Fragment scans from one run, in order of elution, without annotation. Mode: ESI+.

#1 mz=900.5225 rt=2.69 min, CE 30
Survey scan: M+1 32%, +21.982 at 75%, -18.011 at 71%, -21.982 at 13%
picco 184.052: 4,
picco 184.073: 100,
picco 185.078: 3,
picco 204.143: 2,
picco 221.078: 2

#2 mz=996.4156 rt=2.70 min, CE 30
picco 123.116: 12,
picco 128.086: 8,
picco 165.130: 8,
picco 184.074: 10,
picco 209.059: 81,
picco 216.123: 100,
picco 247.039: 9,
picco 285.180: 14,
picco 298.201: 11,
picco 569.089: 9,
picco 581.380: 16,
picco 782.474: 11,
picco 864.561: 10

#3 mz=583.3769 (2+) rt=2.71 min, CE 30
picco 123.116: 30,
picco 202.107: 17,
picco 216.123: 60,
picco 284.185: 15,
picco 298.200: 8,
picco 334.727: 18,
picco 375.767: 17,
picco 376.268: 8,
picco 432.780: 9,
picco 476.317: 26,
picco 476.817: 8,
picco 485.283: 12,
picco 583.377: 100,
picco 585.371: 8,
picco 868.548: 19,
picco 869.556: 8,
picco 982.584: 25,
picco 983.586: 14

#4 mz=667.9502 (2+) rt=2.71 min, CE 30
picco 166.159: 7,
picco 184.073: 16,
picco 184.169: 20,
picco 202.107: 11,
picco 284.186: 5,
picco 285.182: 6,
picco 375.767: 6,
picco 385.271: 11,
picco 476.319: 10,
picco 476.818: 7,
picco 517.357: 23,
picco 517.856: 14,
picco 617.904: 9,
picco 618.407: 6,
picco 667.950: 100,
picco 868.555: 11,
picco 1151.730: 20,
picco 1152.726: 11

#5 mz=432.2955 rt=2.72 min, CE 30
picco 66.880: 36,
picco 74.096: 33,
picco 88.112: 100,
picco 97.065: 29,
picco 99.044: 61,
picco 111.116: 46,
picco 119.085: 83,
picco 151.874: 31

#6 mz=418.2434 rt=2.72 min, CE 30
picco 70.903: 43,
picco 88.112: 100,
picco 95.086: 53,
picco 106.988: 48,
picco 137.918: 53,
picco 287.039: 48

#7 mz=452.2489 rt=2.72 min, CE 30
picco 74.005: 62,
picco 89.059: 57,
picco 99.044: 53,
picco 239.148: 100

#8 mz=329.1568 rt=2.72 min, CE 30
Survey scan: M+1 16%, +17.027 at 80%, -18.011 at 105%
picco 123.081: 77,
picco 197.077: 80,
picco 230.844: 57,
picco 329.157: 100

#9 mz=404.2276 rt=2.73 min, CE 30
picco 88.112: 100,
picco 123.081: 52,
picco 141.122: 34,
picco 353.747: 38,
picco 370.182: 37

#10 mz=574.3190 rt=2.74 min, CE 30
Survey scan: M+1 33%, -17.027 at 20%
picco 105.048: 4,
picco 119.085: 100,
picco 123.117: 4,
picco 133.065: 4,
picco 171.046: 4,
picco 271.135: 6

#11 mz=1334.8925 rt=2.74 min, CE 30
picco 166.159: 8,
picco 184.169: 26,
picco 202.108: 4,
picco 285.180: 8,
picco 302.196: 5,
picco 367.258: 4,
picco 385.269: 16,
picco 411.286: 3,
picco 467.348: 14,
picco 585.369: 4,
picco 650.431: 3,
picco 668.449: 10,
picco 750.529: 8,
picco 951.634: 9,
picco 1033.709: 10,
picco 1151.740: 3,
picco 1234.819: 4,
picco 1334.893: 100

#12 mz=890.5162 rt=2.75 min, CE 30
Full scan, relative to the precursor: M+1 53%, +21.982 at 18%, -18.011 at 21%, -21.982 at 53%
picco 125.000: 2,
picco 184.073: 100,
picco 185.077: 3

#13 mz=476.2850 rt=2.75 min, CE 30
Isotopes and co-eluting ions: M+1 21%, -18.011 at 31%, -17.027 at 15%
picco 88.112: 100,
picco 102.092: 74,
picco 109.066: 98,
picco 117.064: 82

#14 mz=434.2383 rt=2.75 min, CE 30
picco 66.070: 37,
picco 88.112: 100,
picco 97.065: 45,
picco 325.969: 46,
picco 330.090: 42,
picco 332.945: 46,
picco 364.874: 46,
picco 366.159: 45

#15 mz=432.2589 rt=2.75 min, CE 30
picco 58.903: 34,
picco 88.112: 100,
picco 97.064: 36,
picco 119.085: 98,
picco 119.097: 33,
picco 138.155: 35

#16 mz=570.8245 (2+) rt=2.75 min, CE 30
picco 123.116: 49,
picco 133.086: 30,
picco 159.065: 18,
picco 177.113: 13,
picco 202.108: 24,
picco 216.122: 100,
picco 256.156: 11,
picco 284.685: 13,
picco 298.203: 12,
picco 356.705: 22,
picco 363.213: 16,
picco 371.229: 14,
picco 391.742: 19,
picco 463.763: 46,
picco 464.265: 14,
picco 570.824: 34,
picco 629.331: 23,
picco 843.447: 26

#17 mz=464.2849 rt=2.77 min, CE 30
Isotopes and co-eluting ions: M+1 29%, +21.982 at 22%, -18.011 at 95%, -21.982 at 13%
picco 97.065: 100,
picco 238.025: 97,
picco 322.742: 87,
picco 377.258: 95

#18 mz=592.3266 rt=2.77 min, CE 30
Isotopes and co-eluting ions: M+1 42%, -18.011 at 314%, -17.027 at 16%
picco 119.085: 52,
picco 129.055: 5,
picco 133.065: 11,
picco 135.143: 4,
picco 184.073: 100,
picco 266.783: 5,
picco 279.121: 5,
picco 539.142: 6

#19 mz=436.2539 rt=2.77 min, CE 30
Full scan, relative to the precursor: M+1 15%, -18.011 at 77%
picco 60.731: 94,
picco 75.281: 89,
picco 85.059: 91,
picco 139.337: 92,
picco 255.944: 100,
picco 426.869: 97

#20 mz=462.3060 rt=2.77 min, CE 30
picco 55.975: 44,
picco 88.112: 100,
picco 97.065: 98,
picco 260.900: 56,
picco 313.783: 45

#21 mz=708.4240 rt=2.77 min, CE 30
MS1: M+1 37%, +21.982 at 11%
picco 86.096: 3,
picco 125.000: 2,
picco 184.073: 100

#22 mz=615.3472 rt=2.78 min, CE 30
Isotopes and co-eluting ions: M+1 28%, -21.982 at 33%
picco 89.060: 74,
picco 133.086: 100,
picco 400.707: 35,
picco 502.020: 30

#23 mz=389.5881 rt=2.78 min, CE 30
picco 59.060: 38,
picco 88.112: 71,
picco 101.061: 29,
picco 102.091: 100,
picco 123.116: 65,
picco 125.830: 27,
picco 135.913: 26,
picco 137.155: 27,
picco 143.095: 26,
picco 193.139: 47,
picco 202.108: 90,
picco 216.123: 45

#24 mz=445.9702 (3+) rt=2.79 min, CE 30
picco 160.026: 21,
picco 179.108: 19,
picco 181.354: 19,
picco 184.167: 17,
picco 193.139: 20,
picco 202.106: 40,
picco 284.683: 18,
picco 334.727: 95,
picco 335.230: 35,
picco 385.268: 20,
picco 412.275: 27,
picco 445.969: 100,
picco 485.286: 33,
picco 576.867: 19,
picco 585.376: 55,
picco 586.383: 20,
picco 628.411: 27,
picco 955.628: 17

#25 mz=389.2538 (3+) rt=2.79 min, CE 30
picco 123.117: 87,
picco 143.094: 64,
picco 193.139: 74,
picco 202.107: 100,
picco 216.124: 40,
picco 250.155: 78,
picco 903.508: 37,
picco 1126.105: 41

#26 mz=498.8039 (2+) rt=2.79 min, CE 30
picco 104.829: 11,
picco 113.152: 11,
picco 123.117: 38,
picco 138.075: 12,
picco 202.108: 24,
picco 216.123: 100,
picco 217.131: 10,
picco 284.184: 13,
picco 284.683: 21,
picco 291.194: 15,
picco 391.743: 48,
picco 392.244: 22,
picco 485.287: 16,
picco 498.806: 32,
picco 699.404: 27,
picco 700.408: 13

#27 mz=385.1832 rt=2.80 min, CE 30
picco 88.112: 71,
picco 97.065: 96,
picco 109.065: 70,
picco 123.042: 100

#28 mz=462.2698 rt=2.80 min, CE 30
picco 88.112: 100,
picco 102.127: 83,
picco 268.820: 100,
picco 395.389: 80

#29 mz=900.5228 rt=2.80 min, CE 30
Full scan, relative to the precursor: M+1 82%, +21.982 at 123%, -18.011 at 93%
picco 110.133: 2,
picco 125.000: 2,
picco 184.052: 5,
picco 184.073: 100,
picco 185.077: 3,
picco 254.315: 2,
picco 360.973: 2

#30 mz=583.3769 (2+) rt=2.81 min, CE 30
picco 123.117: 26,
picco 166.159: 8,
picco 202.107: 21,
picco 216.123: 41,
picco 284.185: 10,
picco 298.201: 8,
picco 334.728: 16,
picco 375.767: 24,
picco 476.315: 37,
picco 476.819: 21,
picco 485.285: 12,
picco 567.361: 9,
picco 583.377: 100,
picco 585.379: 10,
picco 768.464: 9,
picco 868.555: 12,
picco 982.586: 22,
picco 983.592: 10

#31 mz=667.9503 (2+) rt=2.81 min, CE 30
picco 166.159: 6,
picco 184.073: 25,
picco 184.169: 17,
picco 202.107: 9,
picco 284.185: 5,
picco 302.196: 6,
picco 375.766: 12,
picco 385.270: 8,
picco 476.318: 11,
picco 476.818: 6,
picco 517.356: 29,
picco 517.857: 13,
picco 617.906: 10,
picco 667.950: 100,
picco 868.554: 13,
picco 869.549: 5,
picco 1151.736: 21,
picco 1152.731: 13

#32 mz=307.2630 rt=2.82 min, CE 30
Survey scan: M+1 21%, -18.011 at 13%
picco 54.955: 73,
picco 83.049: 83,
picco 95.085: 82,
picco 109.101: 85,
picco 195.175: 100,
picco 222.765: 65

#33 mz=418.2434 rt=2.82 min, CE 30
picco 58.998: 52,
picco 74.096: 55,
picco 79.083: 47,
picco 83.956: 59,
picco 84.901: 56,
picco 88.112: 100,
picco 92.106: 58,
picco 102.128: 59,
picco 111.885: 51,
picco 149.013: 48,
picco 154.908: 49,
picco 167.203: 48,
picco 214.779: 52,
picco 269.190: 56,
picco 309.945: 53,
picco 327.046: 57,
picco 367.198: 49,
picco 389.911: 64

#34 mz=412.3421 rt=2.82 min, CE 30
picco 85.029: 72,
picco 88.112: 89,
picco 113.097: 48,
picco 289.311: 39,
picco 412.344: 100

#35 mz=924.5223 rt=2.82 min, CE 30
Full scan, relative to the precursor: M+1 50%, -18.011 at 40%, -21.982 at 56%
picco 104.107: 4,
picco 125.000: 3,
picco 184.073: 100,
picco 258.172: 3,
picco 455.851: 2,
picco 576.835: 2,
picco 722.662: 3,
picco 762.610: 2

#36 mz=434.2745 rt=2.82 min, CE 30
picco 74.096: 96,
picco 88.112: 100,
picco 97.065: 87,
picco 113.059: 94,
picco 123.080: 87,
picco 123.116: 71,
picco 208.903: 80

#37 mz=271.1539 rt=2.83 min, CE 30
picco 54.322: 68,
picco 57.425: 69,
picco 75.501: 67,
picco 101.093: 74,
picco 107.589: 74,
picco 111.044: 100,
picco 195.162: 66,
picco 257.344: 78

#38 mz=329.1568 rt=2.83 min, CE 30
picco 61.107: 84,
picco 72.869: 97,
picco 90.510: 83,
picco 111.016: 100

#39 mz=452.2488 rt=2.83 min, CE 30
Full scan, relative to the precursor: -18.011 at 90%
picco 50.172: 77,
picco 69.172: 78,
picco 73.149: 85,
picco 77.652: 79,
picco 96.427: 88,
picco 99.592: 82,
picco 151.960: 88,
picco 268.415: 86,
picco 328.524: 89,
picco 344.895: 100

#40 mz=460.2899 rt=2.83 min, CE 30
picco 55.913: 27,
picco 59.060: 29,
picco 88.112: 61,
picco 119.086: 100,
picco 123.080: 30,
picco 123.117: 36,
picco 425.364: 27

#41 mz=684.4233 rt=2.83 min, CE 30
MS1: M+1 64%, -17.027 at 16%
picco 86.096: 3,
picco 184.073: 100,
picco 185.078: 2,
picco 501.316: 3,
picco 625.319: 3

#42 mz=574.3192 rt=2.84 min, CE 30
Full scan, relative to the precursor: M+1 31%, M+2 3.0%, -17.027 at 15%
picco 119.015: 3,
picco 119.085: 100,
picco 120.089: 3,
picco 129.055: 5,
picco 133.065: 6,
picco 135.080: 3,
picco 171.048: 3,
picco 189.057: 2,
picco 271.136: 8

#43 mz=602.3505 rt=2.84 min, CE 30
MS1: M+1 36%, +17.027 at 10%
picco 69.033: 2,
picco 111.044: 3,
picco 119.085: 100,
picco 120.089: 2,
picco 129.054: 4,
picco 133.065: 4,
picco 171.048: 3,
picco 253.125: 3,
picco 271.135: 10,
picco 421.207: 2,
picco 557.299: 2

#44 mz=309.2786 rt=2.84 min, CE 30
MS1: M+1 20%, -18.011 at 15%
picco 69.070: 48,
picco 83.903: 31,
picco 95.085: 42,
picco 97.101: 54,
picco 102.138: 31,
picco 109.101: 62,
picco 111.117: 56,
picco 123.117: 100,
picco 137.133: 98,
picco 149.132: 58,
picco 151.149: 46,
picco 155.143: 41,
picco 167.143: 35,
picco 179.180: 37,
picco 183.901: 39,
picco 197.190: 46,
picco 309.280: 87

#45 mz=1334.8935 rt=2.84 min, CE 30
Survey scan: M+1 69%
picco 184.170: 28,
picco 200.858: 8,
picco 302.197: 8,
picco 385.270: 16,
picco 394.047: 7,
picco 467.345: 15,
picco 668.450: 15,
picco 750.519: 10,
picco 952.618: 7,
picco 1033.700: 10,
picco 1334.888: 100

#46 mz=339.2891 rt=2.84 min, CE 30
picco 95.085: 59,
picco 97.101: 61,
picco 109.101: 100,
picco 123.116: 62,
picco 129.977: 61,
picco 192.961: 65,
picco 321.278: 69,
picco 339.286: 66

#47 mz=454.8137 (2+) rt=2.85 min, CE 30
picco 100.831: 25,
picco 123.117: 56,
picco 216.123: 42,
picco 303.423: 26,
picco 347.755: 100,
picco 348.256: 32,
picco 454.813: 49,
picco 509.019: 28,
picco 634.480: 27

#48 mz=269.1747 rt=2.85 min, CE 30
picco 72.336: 84,
picco 108.745: 100,
picco 125.666: 94,
picco 131.231: 84,
picco 193.801: 79,
picco 232.363: 94

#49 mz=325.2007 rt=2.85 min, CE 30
picco 61.958: 48,
picco 76.953: 39,
picco 83.086: 41,
picco 95.085: 52,
picco 121.101: 43,
picco 123.080: 100,
picco 163.111: 41,
picco 236.111: 41,
picco 237.112: 40

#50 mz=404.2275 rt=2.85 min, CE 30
picco 65.044: 47,
picco 69.931: 46,
picco 88.112: 100,
picco 97.064: 52,
picco 123.117: 49,
picco 155.854: 47,
picco 284.266: 90

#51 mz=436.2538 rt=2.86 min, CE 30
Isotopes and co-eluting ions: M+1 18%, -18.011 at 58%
picco 51.392: 85,
picco 70.410: 96,
picco 73.065: 74,
picco 91.309: 96,
picco 93.576: 100,
picco 123.081: 99,
picco 131.382: 86,
picco 280.186: 77

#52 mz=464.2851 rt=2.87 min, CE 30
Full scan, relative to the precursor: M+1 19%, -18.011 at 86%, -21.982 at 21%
picco 68.302: 57,
picco 83.204: 64,
picco 89.411: 55,
picco 97.065: 100,
picco 122.585: 59,
picco 455.581: 64

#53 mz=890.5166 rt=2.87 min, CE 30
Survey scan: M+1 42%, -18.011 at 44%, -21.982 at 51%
picco 104.107: 2,
picco 125.000: 3,
picco 184.073: 100,
picco 185.077: 3,
picco 707.447: 3

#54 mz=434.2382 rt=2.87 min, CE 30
picco 88.112: 100,
picco 111.081: 33,
picco 123.080: 36,
picco 189.827: 32,
picco 300.899: 30,
picco 395.448: 34

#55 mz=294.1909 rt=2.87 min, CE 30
picco 78.770: 100,
picco 111.459: 97,
picco 139.076: 98,
picco 140.188: 94

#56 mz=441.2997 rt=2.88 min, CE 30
picco 88.112: 39,
picco 109.101: 53,
picco 139.076: 40,
picco 149.132: 49,
picco 151.148: 47,
picco 195.138: 100,
picco 245.895: 34

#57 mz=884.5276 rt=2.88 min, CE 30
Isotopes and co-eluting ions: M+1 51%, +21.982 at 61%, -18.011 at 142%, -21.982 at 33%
picco 104.107: 2,
picco 184.052: 5,
picco 184.073: 100,
picco 185.076: 3,
picco 265.717: 2

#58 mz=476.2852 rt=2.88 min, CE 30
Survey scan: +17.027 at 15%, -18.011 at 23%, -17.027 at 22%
picco 52.953: 86,
picco 74.097: 95,
picco 95.606: 79,
picco 97.065: 90,
picco 121.322: 100,
picco 165.522: 84,
picco 182.633: 86

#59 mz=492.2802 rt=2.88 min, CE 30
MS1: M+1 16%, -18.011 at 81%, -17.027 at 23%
picco 62.513: 87,
picco 67.066: 76,
picco 76.133: 80,
picco 110.815: 85,
picco 113.060: 100,
picco 128.745: 90,
picco 157.274: 84

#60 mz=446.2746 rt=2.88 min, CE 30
picco 88.112: 57,
picco 102.091: 100,
picco 102.128: 43,
picco 103.860: 29,
picco 123.080: 30,
picco 207.009: 28,
picco 260.070: 30,
picco 334.728: 37

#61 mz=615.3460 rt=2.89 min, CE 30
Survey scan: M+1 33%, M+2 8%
picco 89.060: 100,
picco 90.379: 27,
picco 95.516: 30,
picco 99.009: 28,
picco 119.456: 23,
picco 129.404: 26,
picco 133.086: 90,
picco 154.248: 25

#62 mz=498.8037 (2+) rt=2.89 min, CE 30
picco 115.039: 8,
picco 123.117: 40,
picco 156.736: 6,
picco 176.091: 8,
picco 184.072: 7,
picco 202.108: 15,
picco 216.123: 100,
picco 217.126: 9,
picco 284.185: 8,
picco 284.684: 37,
picco 351.079: 8,
picco 391.743: 57,
picco 392.246: 24,
picco 416.223: 7,
picco 485.287: 13,
picco 498.804: 41,
picco 699.403: 18,
picco 700.410: 7

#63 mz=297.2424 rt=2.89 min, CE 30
picco 54.898: 65,
picco 109.101: 81,
picco 123.116: 75,
picco 150.137: 66,
picco 174.021: 65,
picco 279.234: 69,
picco 297.239: 100

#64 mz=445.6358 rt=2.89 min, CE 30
picco 59.060: 43,
picco 88.112: 91,
picco 102.091: 100,
picco 123.117: 54,
picco 196.194: 31,
picco 202.106: 92,
picco 203.112: 40,
picco 267.954: 33,
picco 334.727: 92,
picco 335.232: 35

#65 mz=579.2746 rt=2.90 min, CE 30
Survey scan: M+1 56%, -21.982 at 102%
picco 69.975: 3,
picco 128.161: 3,
picco 184.072: 4,
picco 523.167: 3,
picco 561.264: 11,
picco 579.274: 100

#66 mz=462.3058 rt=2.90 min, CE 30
picco 88.112: 100,
picco 97.064: 96,
picco 113.060: 60,
picco 123.116: 60,
picco 334.730: 61

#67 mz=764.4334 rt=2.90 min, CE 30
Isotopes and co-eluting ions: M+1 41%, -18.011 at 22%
picco 86.096: 4,
picco 90.941: 3,
picco 184.073: 100,
picco 400.824: 3,
picco 674.408: 7

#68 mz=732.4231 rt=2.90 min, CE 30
picco 86.097: 4,
picco 89.060: 2,
picco 184.073: 100,
picco 295.865: 2,
picco 583.306: 2

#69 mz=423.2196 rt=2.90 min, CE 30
picco 69.107: 100,
picco 76.732: 71,
picco 105.290: 81,
picco 114.031: 79,
picco 414.316: 86

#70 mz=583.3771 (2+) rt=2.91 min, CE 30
picco 123.117: 25,
picco 184.169: 29,
picco 202.107: 20,
picco 216.123: 77,
picco 284.681: 10,
picco 285.183: 10,
picco 325.722: 15,
picco 334.730: 12,
picco 375.765: 19,
picco 432.782: 22,
picco 433.282: 12,
picco 476.317: 22,
picco 485.286: 13,
picco 533.332: 14,
picco 583.378: 100,
picco 585.369: 11,
picco 868.549: 22,
picco 869.556: 12

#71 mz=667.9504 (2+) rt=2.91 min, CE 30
picco 166.158: 5,
picco 184.073: 10,
picco 184.169: 31,
picco 202.107: 7,
picco 285.180: 6,
picco 375.767: 7,
picco 385.273: 8,
picco 476.317: 13,
picco 485.288: 5,
picco 517.356: 34,
picco 517.857: 19,
picco 617.910: 12,
picco 618.405: 9,
picco 667.951: 100,
picco 868.555: 15,
picco 869.557: 6,
picco 1151.729: 13,
picco 1152.739: 8

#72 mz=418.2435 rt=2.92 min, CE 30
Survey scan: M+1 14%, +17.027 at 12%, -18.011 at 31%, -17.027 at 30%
picco 59.060: 86,
picco 88.112: 89,
picco 99.044: 96,
picco 109.056: 100

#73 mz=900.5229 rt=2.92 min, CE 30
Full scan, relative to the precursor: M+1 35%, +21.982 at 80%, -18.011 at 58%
picco 125.000: 4,
picco 184.073: 100,
picco 864.507: 2

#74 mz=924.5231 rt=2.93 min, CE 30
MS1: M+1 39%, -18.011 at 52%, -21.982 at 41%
picco 124.999: 3,
picco 184.073: 100,
picco 184.170: 4,
picco 185.077: 3

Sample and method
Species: Caenorhabditis elegans
Instrument: Thermo Orbitrap ID-X Tribrid
Method: positive mode lipidomics, C18
Genotype: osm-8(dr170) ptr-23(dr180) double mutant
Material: whole worms (day 1 adults)
Time: day 1 adult
Medium: NGM plates with OP50, 51 mM NaCl
Sample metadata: sample source: C.Elegans tissue
Project: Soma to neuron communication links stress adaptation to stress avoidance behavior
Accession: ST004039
